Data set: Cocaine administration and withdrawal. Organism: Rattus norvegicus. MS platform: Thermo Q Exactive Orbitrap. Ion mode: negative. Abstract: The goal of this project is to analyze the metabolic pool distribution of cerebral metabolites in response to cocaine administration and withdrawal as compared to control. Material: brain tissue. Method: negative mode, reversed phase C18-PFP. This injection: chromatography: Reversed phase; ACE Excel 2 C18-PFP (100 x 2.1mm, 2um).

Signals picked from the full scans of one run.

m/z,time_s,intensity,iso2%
832.3,311,7.2e3,-
912.1,311,6.4e3,-
266.3,311,1.4e4,-
910.6,311,1.3e4,-
384.4,311,1.0e4,-
377.3,311,7.6e3,-
862.4,312,1.8e4,-
447.3,312,1.3e4,-
370.3,312,1.3e4,-
878.6,312,1.1e4,-
198.2,312,1.1e4,-
386.6,312,1.0e4,-
195.2,312,1.0e4,-
800.1,312,9.2e3,-
467.3,312,7.5e3,-
790.0,312,6.2e3,-
387.1,312,3.6e4,23
562.9,312,2.9e4,-
267.3,312,1.9e4,-
987.0,312,1.8e4,-
904.3,312,1.2e4,-
315.2,312,1.1e4,-
980.5,312,9.4e3,-
645.5,312,9.0e3,-
358.2,312,7.9e3,-
268.5,312,7.6e3,-
161.1,312,7.2e3,-
326.3,312,7.0e3,-
342.5,312,6.4e3,-
159.0,312,6.2e3,-
831.3,312,6.0e3,-
461.3,313,2.4e4,-
901.0,313,1.4e4,-
309.3,313,1.3e4,-
669.2,313,9.7e3,-
327.2,313,9.1e3,-
459.3,313,9.1e3,-
158.2,313,8.4e3,-
931.4,313,7.8e3,-
95.0,313,7.8e3,-
